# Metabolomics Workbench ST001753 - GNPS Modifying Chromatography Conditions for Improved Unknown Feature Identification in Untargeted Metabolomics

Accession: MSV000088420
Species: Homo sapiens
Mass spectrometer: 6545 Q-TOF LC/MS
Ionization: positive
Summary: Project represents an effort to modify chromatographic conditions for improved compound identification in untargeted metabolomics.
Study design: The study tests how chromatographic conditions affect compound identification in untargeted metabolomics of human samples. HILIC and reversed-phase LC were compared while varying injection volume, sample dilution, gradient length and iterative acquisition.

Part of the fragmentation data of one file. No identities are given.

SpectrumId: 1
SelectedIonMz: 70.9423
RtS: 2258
mz_values: [43.0545, 43.0874, 44.0577, 49.3473, 53.9388, 55.9348, 68.0472, 70.9415]
intensity_values: [100, 2, 29, 4, 86, 53, 11, 79]

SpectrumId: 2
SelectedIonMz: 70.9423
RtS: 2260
mz_values: [42.0326, 42.0417, 44.0502, 44.0763, 53.9385, 55.9344, 56.0479, 70.9407]
intensity_values: [13, 19, 81, 3, 30, 25, 11, 100]

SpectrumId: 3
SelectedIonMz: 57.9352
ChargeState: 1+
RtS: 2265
mz_values: [42.0341, 43.0427, 43.2885, 55.9334, 57.9350]
intensity_values: [29, 6, 1, 1, 100]

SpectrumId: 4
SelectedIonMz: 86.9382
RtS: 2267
mz_values: [41.0381, 42.0417, 42.9663, 43.0426, 44.0500, 55.9309, 57.0580, 58.0659, 69.9343, 70.9416, 70.9733]
intensity_values: [33, 8, 20, 26, 36, 16, 10, 9, 100, 79, 2]

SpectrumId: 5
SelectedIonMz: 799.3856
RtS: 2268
mz_values: [70.0659, 288.1609, 298.1000, 348.0415, 359.2014, 459.1440, 540.2253, 636.6458, 671.3215, 688.1282, 692.7247, 706.1319, 708.1284, 721.0863, 743.6028, 763.6847, 767.0961, 767.5093, 768.9987, 774.1990, 785.5704, 785.8216]
intensity_values: [60, 66, 58, 55, 49, 60, 66, 100, 54, 50, 51, 63, 55, 56, 76, 71, 74, 51, 70, 52, 55, 67]

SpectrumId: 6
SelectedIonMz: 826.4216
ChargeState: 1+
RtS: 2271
mz_values: [70.0654, 381.1917, 419.2404, 558.6198, 592.2759, 605.7823, 655.3279, 655.8213, 749.1833, 749.6995, 760.2804, 772.5287, 774.6718, 802.7028, 804.3597, 810.4091, 813.8189, 815.2953, 817.4266, 822.1395, 822.8151, 826.4171]
intensity_values: [13, 5, 6, 5, 5, 9, 9, 14, 5, 5, 6, 5, 4, 5, 5, 8, 4, 6, 5, 5, 7, 100]

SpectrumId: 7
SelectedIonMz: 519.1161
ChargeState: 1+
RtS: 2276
mz_values: [70.0648, 73.0464, 104.0525, 105.0691, 141.1027, 175.0753, 189.1248, 223.0618, 281.0515, 284.0518, 288.1549, 311.1401, 316.0784, 324.7262, 342.0767, 343.0789, 344.0927, 389.0818, 403.0980, 411.1728, 434.6717, 442.0453]
intensity_values: [22, 19, 30, 27, 27, 23, 32, 20, 32, 20, 24, 22, 20, 21, 38, 100, 28, 31, 48, 21, 22, 34]

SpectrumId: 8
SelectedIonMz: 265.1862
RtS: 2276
mz_values: [43.0170, 57.0689, 61.0393, 85.1022, 107.0833, 111.0781, 112.9668, 133.0580, 135.0796, 147.0787, 160.0745, 163.0744, 173.0177, 178.8685, 185.0639, 191.0335, 201.1243, 202.8743, 203.0328, 205.0827, 207.1335, 220.1774]
intensity_values: [28, 63, 43, 84, 100, 72, 40, 39, 94, 43, 34, 51, 89, 46, 73, 45, 31, 35, 53, 33, 66, 58]

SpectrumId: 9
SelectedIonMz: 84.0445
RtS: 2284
mz_values: [40.9701, 41.0401, 54.9381, 55.9339, 55.9451, 56.0507, 56.0795, 56.9403, 57.0435, 68.0504, 82.0627, 84.0451]
intensity_values: [35, 74, 73, 18, 64, 100, 2, 5, 25, 52, 10, 21]

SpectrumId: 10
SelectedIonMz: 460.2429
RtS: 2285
mz_values: [83.0844, 86.0954, 109.0633, 115.0746, 140.0779, 142.9386, 148.0014, 156.1163, 200.0716, 235.0716, 235.0893, 269.0970, 273.1188, 282.9435, 287.1379, 290.1214, 305.1469, 329.1475, 361.1651, 424.0455, 428.2110, 460.2448]
intensity_values: [11, 20, 13, 10, 12, 17, 13, 10, 16, 13, 12, 14, 31, 13, 21, 10, 51, 17, 12, 17, 15, 100]

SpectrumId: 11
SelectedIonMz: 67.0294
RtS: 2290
mz_values: [40.0188, 40.1889, 41.0390, 41.0733, 67.0292]
intensity_values: [100, 9, 76, 2, 26]

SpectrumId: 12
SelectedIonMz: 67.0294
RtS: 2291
mz_values: [40.0196, 41.0396, 67.0291]
intensity_values: [39, 100, 83]

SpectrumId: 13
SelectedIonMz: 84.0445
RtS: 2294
mz_values: [42.0353, 51.9414, 55.0552, 55.9348, 55.9441, 56.0482, 56.9422, 57.0705, 57.9337]
intensity_values: [100, 64, 75, 42, 64, 46, 36, 23, 54]

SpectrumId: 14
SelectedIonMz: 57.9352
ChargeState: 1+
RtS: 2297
mz_values: [42.0346, 43.0412, 44.0490, 55.9328, 56.0508, 57.9350]
intensity_values: [46, 4, 8, 1, 2, 100]

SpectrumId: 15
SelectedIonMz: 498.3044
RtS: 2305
mz_values: [43.0185, 70.0644, 86.0051, 111.0790, 132.0995, 305.0229, 309.1824, 315.1911, 315.2305, 323.0533, 327.1945, 339.2283, 341.2085, 345.2054, 351.1973, 367.2260, 369.2050, 375.2538, 385.2389, 387.2170, 445.2576, 481.2786]
intensity_values: [38, 39, 36, 30, 46, 32, 59, 44, 100, 38, 55, 39, 29, 34, 27, 41, 61, 96, 56, 48, 74, 52]

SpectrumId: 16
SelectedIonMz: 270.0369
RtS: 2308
mz_values: [72.9360, 83.0845, 100.0729, 100.1100, 113.9629, 115.0754, 135.1186, 138.0622, 144.0899, 171.0788, 173.0547, 177.1270, 186.1292, 199.1029, 208.9558, 212.9805, 224.1506, 229.0129, 235.1025, 235.1663, 238.1438, 257.0160]
intensity_values: [10, 4, 6, 4, 20, 9, 6, 3, 4, 100, 7, 3, 2, 3, 8, 5, 3, 82, 3, 8, 6, 14]

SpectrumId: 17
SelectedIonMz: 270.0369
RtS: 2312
mz_values: [55.0152, 58.9943, 67.0169, 113.9632, 121.0974, 122.0657, 123.0809, 129.0712, 141.0686, 145.0624, 147.1167, 171.0785, 181.0940, 192.1328, 204.8056, 224.9863, 229.0132, 229.0996, 239.1042, 242.1248, 252.2007, 255.0351]
intensity_values: [7, 8, 5, 13, 9, 11, 15, 7, 4, 11, 4, 62, 5, 4, 4, 5, 100, 4, 6, 8, 7, 7]

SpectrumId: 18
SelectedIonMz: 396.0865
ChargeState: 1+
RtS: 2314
mz_values: [90.0539, 130.0321, 159.0521, 162.1312, 166.0811, 174.0184, 191.0625, 202.0159, 209.1278, 217.0399, 235.0527, 262.0610, 263.0437, 288.0771, 314.0153, 318.1740, 360.0569, 365.0179, 378.0724, 378.1285, 379.0780, 396.0813]
intensity_values: [6, 5, 9, 5, 4, 4, 4, 4, 4, 30, 9, 6, 5, 17, 4, 5, 9, 5, 100, 6, 6, 9]

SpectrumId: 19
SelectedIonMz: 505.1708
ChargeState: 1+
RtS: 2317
mz_values: [57.0702, 130.0637, 160.9511, 176.9426, 216.1000, 259.1098, 329.1687, 370.1151, 382.1168, 400.1247, 401.1315, 416.1186, 418.1379, 419.1379, 424.1160, 433.1300, 434.1320, 435.1278, 444.2020, 453.3242, 464.1407, 505.1767]
intensity_values: [16, 19, 13, 17, 19, 18, 18, 84, 29, 48, 19, 32, 36, 17, 13, 26, 58, 14, 12, 22, 100, 17]

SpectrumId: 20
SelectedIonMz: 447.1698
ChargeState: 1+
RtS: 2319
mz_values: [70.0659, 74.0959, 74.9322, 84.9603, 96.0494, 149.0233, 176.1217, 176.9967, 201.1237, 271.1236, 343.0063, 343.0909, 348.1131, 371.1526, 372.1585, 380.1620, 382.7681, 384.1089, 387.1393, 417.1516, 429.1854, 447.1656]
intensity_values: [21, 36, 37, 100, 20, 22, 31, 34, 19, 25, 21, 21, 21, 36, 24, 26, 19, 24, 43, 77, 28, 20]

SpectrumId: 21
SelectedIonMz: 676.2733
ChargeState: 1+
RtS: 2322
mz_values: [86.0940, 110.0716, 152.0702, 173.1212, 213.0967, 269.1290, 271.1071, 276.1330, 313.1184, 420.1882, 430.2339, 464.1796, 465.1802, 511.6983, 551.2422, 583.2151, 606.8245, 620.3527, 622.2469, 660.6562, 664.6423, 676.2740]
intensity_values: [11, 7, 90, 10, 100, 10, 11, 6, 11, 12, 6, 61, 6, 13, 6, 7, 5, 13, 6, 8, 8, 13]

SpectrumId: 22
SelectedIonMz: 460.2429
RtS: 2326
mz_values: [70.0651, 137.0743, 140.0691, 149.0570, 149.1315, 153.1226, 187.0591, 229.1161, 240.0922, 249.1469, 258.1439, 265.1421, 273.1248, 287.1363, 305.1471, 311.1819, 323.0866, 393.2141, 397.9860, 425.1645, 442.9205, 460.2432]
intensity_values: [11, 8, 11, 8, 10, 12, 13, 12, 10, 25, 12, 10, 12, 14, 77, 11, 11, 9, 8, 9, 9, 100]

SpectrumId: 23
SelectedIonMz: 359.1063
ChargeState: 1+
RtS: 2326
mz_values: [71.0840, 92.0706, 100.1105, 107.0480, 109.0998, 137.9654, 140.0335, 161.0062, 162.9713, 169.1219, 177.0863, 185.0992, 185.1314, 202.9986, 203.0318, 207.1126, 213.0349, 215.0508, 233.0620, 233.1479, 259.0396, 271.1708]
intensity_values: [3, 4, 3, 5, 4, 4, 3, 4, 3, 4, 4, 4, 3, 2, 6, 3, 15, 100, 3, 2, 21, 4]

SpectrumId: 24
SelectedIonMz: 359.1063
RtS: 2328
mz_values: [43.0183, 67.0547, 125.1339, 132.9708, 133.0303, 145.1004, 159.1146, 161.0013, 169.0663, 173.0067, 187.0348, 191.0167, 204.0413, 213.0359, 214.0070, 215.0512, 216.0500, 256.0810, 259.0406, 272.1227, 284.7865, 313.1862]
intensity_values: [9, 4, 7, 4, 7, 16, 9, 5, 4, 9, 7, 4, 4, 20, 6, 100, 5, 6, 21, 5, 6, 6]

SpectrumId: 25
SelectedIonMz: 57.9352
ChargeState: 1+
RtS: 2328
mz_values: [42.0353, 43.0423, 44.0506, 55.9346, 56.0498, 56.0796, 57.9354]
intensity_values: [20, 12, 4, 4, 12, 1, 100]

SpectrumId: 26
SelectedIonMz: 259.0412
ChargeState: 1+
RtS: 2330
mz_values: [52.9411, 68.0482, 80.0485, 83.0328, 83.0459, 94.9596, 98.9831, 104.1057, 117.0676, 120.8758, 128.8694, 129.0670, 136.1097, 146.9872, 161.1014, 164.8741, 165.8749, 173.0055, 180.8647, 184.8577, 213.0320, 227.8425]
intensity_values: [40, 33, 29, 39, 42, 39, 42, 74, 50, 31, 53, 55, 42, 28, 38, 54, 56, 100, 53, 41, 49, 46]

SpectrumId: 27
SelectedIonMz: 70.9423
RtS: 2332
mz_values: [44.0571, 55.9328, 55.9470, 68.0505, 70.9424]
intensity_values: [26, 34, 4, 16, 100]

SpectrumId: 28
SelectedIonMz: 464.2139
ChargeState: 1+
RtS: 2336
mz_values: [43.0182, 55.0198, 74.0605, 77.0392, 100.1126, 122.0378, 147.0742, 175.0750, 189.1063, 203.0695, 204.0753, 215.1409, 221.0827, 237.0978, 253.1369, 288.1581, 289.1632, 297.1205, 298.1215, 367.7919, 404.1962, 464.2166]
intensity_values: [5, 1, 1, 1, 3, 2, 2, 2, 1, 27, 2, 1, 2, 2, 4, 100, 9, 24, 2, 2, 3, 68]

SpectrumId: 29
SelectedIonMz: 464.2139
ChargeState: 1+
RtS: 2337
mz_values: [70.0660, 95.0512, 137.0564, 143.0465, 178.0819, 203.0689, 206.9791, 240.1256, 275.0099, 288.1166, 288.1579, 289.1596, 297.1220, 297.1840, 313.1140, 314.7988, 376.0745, 416.1482, 428.2531, 447.1470, 449.1850, 464.2164]
intensity_values: [2, 1, 1, 2, 3, 22, 2, 1, 2, 2, 100, 7, 19, 1, 1, 2, 2, 1, 1, 2, 1, 54]

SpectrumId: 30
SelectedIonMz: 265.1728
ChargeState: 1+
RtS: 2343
mz_values: [63.0071, 79.0557, 104.0526, 109.1021, 115.8834, 116.0699, 119.0802, 125.0586, 131.0851, 132.0814, 135.0632, 144.9938, 169.0995, 173.1340, 174.0098, 184.8901, 186.9079, 202.0822, 207.1331, 229.1587, 233.0772, 247.1603]
intensity_values: [73, 54, 25, 61, 58, 76, 49, 94, 35, 24, 22, 47, 24, 26, 28, 34, 34, 13, 100, 33, 31, 15]

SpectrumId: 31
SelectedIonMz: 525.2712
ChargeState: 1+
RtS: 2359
mz_values: [58.9592, 70.0656, 74.0955, 86.0957, 141.0175, 183.1177, 193.9196, 219.1753, 231.1326, 252.1395, 295.2048, 301.2232, 302.1732, 302.2147, 313.2150, 319.2281, 324.2308, 331.2257, 338.1363, 350.1710, 373.2257, 489.0782]
intensity_values: [19, 57, 19, 38, 40, 22, 38, 40, 28, 36, 37, 35, 39, 20, 100, 35, 50, 36, 35, 24, 23, 23]

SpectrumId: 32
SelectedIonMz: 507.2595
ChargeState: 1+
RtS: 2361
mz_values: [70.0647, 86.0958, 93.0674, 107.0838, 135.1141, 142.9571, 154.1394, 213.0815, 251.1191, 253.1594, 253.1935, 295.2021, 301.2124, 313.2123, 322.1486, 346.1268, 415.0242, 438.2105, 447.2368, 459.2347, 490.1980, 492.1651]
intensity_values: [94, 67, 65, 85, 77, 91, 69, 100, 61, 65, 95, 79, 55, 59, 82, 76, 62, 62, 95, 72, 73, 76]

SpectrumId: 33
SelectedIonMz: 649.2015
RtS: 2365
mz_values: [70.0657, 155.0815, 175.1188, 284.1386, 378.0798, 431.6800, 437.2061, 440.2028, 445.7048, 451.2057, 473.1564, 479.2028, 480.2049, 510.1642, 511.2226, 541.5648, 558.9001, 614.2393, 624.3020, 630.1225, 631.1774, 642.9685]
intensity_values: [4, 5, 4, 7, 4, 4, 5, 4, 7, 10, 3, 100, 17, 9, 4, 5, 4, 4, 5, 8, 11, 7]

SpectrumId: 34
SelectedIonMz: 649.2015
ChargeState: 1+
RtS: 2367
mz_values: [70.0657, 110.0680, 147.1091, 176.0732, 187.1053, 201.1167, 257.1277, 274.1050, 404.1992, 423.3648, 461.1907, 466.2159, 472.9218, 479.2024, 480.2013, 510.1720, 535.8788, 597.5005, 631.1562, 631.2325, 633.5745, 638.6379]
intensity_values: [11, 11, 7, 6, 6, 12, 6, 9, 16, 6, 10, 9, 6, 100, 17, 9, 8, 14, 6, 6, 6, 7]

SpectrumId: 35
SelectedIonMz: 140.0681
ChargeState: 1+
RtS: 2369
mz_values: [44.9791, 51.9398, 54.9473, 56.9655, 57.0445, 57.9333, 58.0638, 67.9336, 68.9429, 70.9417, 72.9363, 81.9350, 83.9300, 84.0511, 85.0743, 94.9739, 95.9716, 98.9369, 98.9584, 105.0691, 122.0013]
intensity_values: [2, 25, 100, 2, 7, 5, 5, 4, 13, 11, 16, 1, 20, 6, 2, 3, 3, 12, 4, 4, 10]

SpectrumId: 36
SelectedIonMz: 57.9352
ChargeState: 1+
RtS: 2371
mz_values: [42.0345, 43.0422, 43.0701, 56.0492, 57.9348]
intensity_values: [42, 23, 1, 18, 100]

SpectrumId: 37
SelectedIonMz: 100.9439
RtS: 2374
mz_values: [40.0269, 41.0409, 44.0501, 55.0547, 55.9348, 56.9414, 68.9397, 72.0805, 72.9370, 83.0844, 84.0803]
intensity_values: [1, 2, 2, 15, 28, 3, 2, 3, 100, 2, 1]

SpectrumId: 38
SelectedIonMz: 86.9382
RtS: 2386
mz_values: [40.9692, 42.0338, 42.0414, 42.9663, 44.0501, 45.0343, 53.9413, 55.9343, 56.0504, 56.9429, 56.9738, 58.9939, 69.9348, 70.0920, 70.9404]
intensity_values: [5, 24, 39, 56, 27, 46, 32, 23, 9, 63, 3, 7, 95, 9, 100]

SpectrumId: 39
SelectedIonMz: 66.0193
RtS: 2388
mz_values: [65.9450, 65.9660, 66.0445, 66.1345]
intensity_values: [19, 100, 6, 4]

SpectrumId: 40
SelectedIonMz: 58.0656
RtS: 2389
mz_values: [42.0343, 42.0598, 43.0422, 58.0654]
intensity_values: [100, 5, 86, 69]

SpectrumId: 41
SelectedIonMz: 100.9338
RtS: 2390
mz_values: [43.0174, 44.0503, 55.0546, 55.9347, 56.9422, 56.9636, 72.0806, 72.9371, 73.0845, 83.0851]
intensity_values: [2, 11, 8, 25, 4, 1, 4, 100, 1, 2]

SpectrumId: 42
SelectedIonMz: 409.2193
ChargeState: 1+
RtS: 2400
mz_values: [70.0700, 136.9218, 148.0011, 176.1091, 234.9322, 245.0036, 249.1398, 251.1216, 251.1674, 257.0246, 281.0926, 294.1252, 302.0988, 335.7177, 349.1909, 355.1508, 363.7309, 373.1967, 382.2470, 391.9940, 392.2082, 409.2181]
intensity_values: [14, 7, 14, 4, 11, 6, 5, 11, 7, 10, 4, 11, 5, 7, 8, 5, 8, 5, 6, 7, 5, 100]

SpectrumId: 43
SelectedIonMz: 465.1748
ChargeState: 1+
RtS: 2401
mz_values: [181.0102, 199.0215, 217.1320, 223.1437, 249.9796, 255.2130, 285.9747, 289.1044, 289.1381, 290.1404, 298.1163, 319.1026, 338.8279, 355.1857, 371.1465, 377.2755, 382.8051, 417.1562, 420.2782, 431.0763, 436.1537, 465.1729]
intensity_values: [5, 8, 7, 5, 5, 8, 8, 7, 100, 15, 6, 7, 5, 10, 6, 6, 4, 8, 5, 5, 4, 46]

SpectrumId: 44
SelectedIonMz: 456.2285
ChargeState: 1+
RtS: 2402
mz_values: [44.0492, 69.0695, 70.0656, 86.0949, 110.0716, 111.0743, 124.0763, 129.1028, 132.0786, 134.1008, 136.0846, 175.1181, 197.1305, 217.0302, 238.1490, 262.1866, 279.1902, 280.1942, 301.1294, 322.1882, 419.2351, 456.2275]
intensity_values: [4, 5, 9, 6, 8, 3, 4, 3, 3, 3, 4, 5, 4, 5, 3, 5, 25, 100, 4, 8, 7, 26]

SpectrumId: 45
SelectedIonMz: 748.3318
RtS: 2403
mz_values: [86.0957, 217.1288, 419.2358, 526.7043, 582.1843, 617.2607, 623.2411, 671.2058, 682.7850, 691.7700, 692.7664, 701.0494, 710.9946, 713.1830, 728.2949, 733.6505, 734.0060, 742.3247, 742.6585, 742.9933, 743.3371, 748.3282]
intensity_values: [6, 2, 13, 2, 2, 5, 2, 2, 2, 9, 4, 3, 3, 2, 2, 3, 2, 13, 19, 9, 7, 100]

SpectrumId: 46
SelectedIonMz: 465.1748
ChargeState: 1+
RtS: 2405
mz_values: [83.0848, 117.0661, 123.0768, 159.1134, 181.0535, 203.0710, 210.1248, 217.0278, 235.0157, 251.0158, 289.1369, 297.1215, 309.1209, 330.0818, 362.0588, 365.0612, 372.1583, 383.1086, 419.1769, 424.7846, 451.2622, 465.1795]
intensity_values: [22, 19, 27, 19, 17, 27, 35, 33, 14, 15, 100, 20, 23, 20, 15, 16, 18, 19, 24, 15, 15, 52]

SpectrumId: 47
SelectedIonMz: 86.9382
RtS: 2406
mz_values: [40.9704, 42.9671, 43.0171, 43.0544, 44.0488, 44.0656, 45.0546, 55.9338, 57.0579, 69.9343, 70.0374, 70.9416, 70.9702, 75.9481]
intensity_values: [27, 13, 4, 6, 26, 4, 4, 3, 2, 100, 20, 67, 2, 7]

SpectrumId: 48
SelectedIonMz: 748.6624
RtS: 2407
mz_values: [86.0956, 116.0711, 175.1161, 181.1045, 186.1005, 204.0855, 354.6664, 420.2370, 431.2106, 454.1974, 674.7334, 677.7773, 685.7189, 686.7098, 692.7899, 711.5958, 733.5795, 742.3295, 742.6698, 742.9885, 744.7416, 748.6642]
intensity_values: [16, 5, 6, 4, 5, 6, 5, 5, 5, 4, 4, 6, 5, 5, 4, 6, 6, 10, 9, 15, 6, 100]

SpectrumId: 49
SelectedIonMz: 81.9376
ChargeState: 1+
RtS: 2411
mz_values: [41.0377, 42.0443, 53.0391, 65.0401, 67.0397, 77.0398, 79.0530]
intensity_values: [28, 39, 61, 22, 24, 89, 100]

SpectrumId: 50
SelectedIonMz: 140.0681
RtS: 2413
mz_values: [42.0329, 49.9469, 51.9400, 53.9390, 54.9470, 54.9759, 55.0170, 55.9449, 57.9332, 65.9866, 66.9486, 67.9349, 70.9396, 81.0540, 83.9290, 92.0601, 95.9727, 96.0777, 98.9578]
intensity_values: [1, 2, 23, 5, 100, 2, 12, 10, 3, 8, 3, 15, 9, 14, 81, 4, 16, 35, 2]

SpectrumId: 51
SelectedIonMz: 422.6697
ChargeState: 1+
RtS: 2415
mz_values: [64.9774, 81.0706, 89.0569, 94.0498, 129.0527, 170.0832, 171.0609, 172.8593, 179.1201, 185.0947, 187.1477, 205.1571, 247.1274, 263.1718, 282.0956, 307.0682, 353.0652, 354.8152, 379.1166, 391.6614, 392.1655, 405.2185]
intensity_values: [43, 32, 63, 32, 36, 38, 57, 48, 40, 100, 34, 31, 31, 34, 31, 57, 69, 46, 34, 54, 40, 40]

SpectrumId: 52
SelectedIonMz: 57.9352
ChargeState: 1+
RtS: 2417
mz_values: [42.0343, 43.0420, 57.9350]
intensity_values: [22, 8, 100]

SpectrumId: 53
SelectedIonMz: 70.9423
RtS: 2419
mz_values: [41.0389, 43.0550, 44.0582, 53.9395, 70.9422]
intensity_values: [13, 38, 25, 46, 100]

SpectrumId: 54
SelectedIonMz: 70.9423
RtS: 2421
mz_values: [42.0343, 43.0182, 43.0545, 43.1127, 43.3495, 44.0503, 53.0374, 53.9410, 53.9746, 70.9427]
intensity_values: [66, 100, 61, 3, 6, 39, 23, 59, 3, 93]

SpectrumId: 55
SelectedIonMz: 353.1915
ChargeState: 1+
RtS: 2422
mz_values: [43.0192, 72.0800, 107.0483, 121.1025, 123.0418, 137.1289, 142.9375, 146.0609, 160.0028, 179.1006, 181.0827, 193.1606, 199.0196, 204.0346, 213.1609, 221.0787, 227.0129, 245.0342, 279.1171, 281.1068, 295.1494, 353.1871]
intensity_values: [28, 52, 41, 100, 58, 42, 27, 40, 29, 68, 60, 48, 27, 52, 38, 32, 28, 29, 47, 34, 45, 62]

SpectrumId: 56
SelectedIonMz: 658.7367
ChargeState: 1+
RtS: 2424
mz_values: [70.0657, 86.0600, 86.0970, 104.0529, 110.0717, 171.0747, 263.1374, 264.1379, 310.1394, 400.1929, 488.2332, 488.5602, 488.9021, 489.2353, 515.2731, 544.9169, 545.2564, 545.5894, 577.7697, 582.3006, 600.6647, 649.1304]
intensity_values: [100, 46, 88, 73, 57, 19, 60, 20, 19, 14, 28, 16, 12, 14, 12, 22, 27, 21, 22, 12, 11, 11]

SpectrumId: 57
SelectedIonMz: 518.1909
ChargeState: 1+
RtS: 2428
mz_values: [69.0682, 86.0942, 171.0657, 177.9469, 204.0638, 204.9093, 229.1529, 241.1188, 243.1112, 246.1220, 255.2106, 274.2213, 277.1396, 319.0258, 319.6623, 343.2267, 370.1116, 371.1173, 424.9777, 430.3330, 455.8344, 518.1881]
intensity_values: [7, 6, 11, 8, 6, 5, 5, 7, 9, 7, 6, 8, 8, 9, 7, 12, 100, 40, 5, 5, 6, 88]

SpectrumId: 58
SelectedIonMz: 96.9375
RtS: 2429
mz_values: [41.0396, 43.0185, 53.9386, 53.9634, 54.9375, 55.0167, 55.0546, 55.9448, 56.0513, 65.0371, 68.9818, 69.0339, 69.0708, 72.0319, 77.0365, 79.0277, 81.9401, 95.0229]
intensity_values: [28, 90, 21, 1, 30, 3, 12, 100, 21, 18, 52, 1, 20, 3, 16, 14, 5, 2]

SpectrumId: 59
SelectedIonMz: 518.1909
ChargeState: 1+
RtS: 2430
mz_values: [73.0457, 84.0810, 100.1103, 155.0304, 156.0706, 177.9437, 181.0809, 190.1329, 242.1207, 271.1143, 281.0519, 299.1023, 369.1084, 370.1109, 371.1125, 371.1752, 374.0553, 399.9090, 442.6665, 445.8298, 476.2100, 518.1893]
intensity_values: [8, 8, 9, 6, 6, 13, 8, 7, 6, 11, 22, 7, 7, 80, 40, 8, 12, 13, 16, 6, 13, 100]

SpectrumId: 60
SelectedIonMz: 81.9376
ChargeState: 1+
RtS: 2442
mz_values: [41.0403, 51.0239, 52.0247, 53.0388, 54.0415, 67.0407, 79.0553]
intensity_values: [36, 74, 3, 40, 100, 61, 33]

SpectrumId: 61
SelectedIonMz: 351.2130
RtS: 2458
mz_values: [43.0177, 98.9343, 109.0635, 109.1025, 123.0441, 125.0949, 157.0980, 171.1186, 173.0915, 173.1245, 187.1037, 187.1436, 203.1390, 211.0919, 220.0385, 225.1095, 227.0854, 228.1591, 263.0680, 269.9094, 273.2089, 334.1371]
intensity_values: [50, 63, 82, 100, 96, 55, 52, 56, 56, 85, 46, 47, 45, 49, 51, 72, 51, 59, 51, 48, 61, 45]

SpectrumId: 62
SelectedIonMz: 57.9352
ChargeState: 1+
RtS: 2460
mz_values: [42.0342, 43.0431, 55.9345, 57.9350]
intensity_values: [15, 13, 2, 100]

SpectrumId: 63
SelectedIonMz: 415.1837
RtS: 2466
mz_values: [127.0327, 129.0884, 142.9361, 205.1158, 217.0320, 217.0886, 239.1623, 262.0764, 263.0344, 271.0470, 275.1606, 300.1473, 301.1041, 301.1524, 326.9562, 335.0927, 337.1245, 354.1418, 393.0706, 397.1507, 397.1982, 398.1388]
intensity_values: [18, 21, 85, 18, 17, 17, 67, 31, 19, 24, 18, 20, 17, 60, 21, 14, 71, 27, 15, 100, 22, 37]
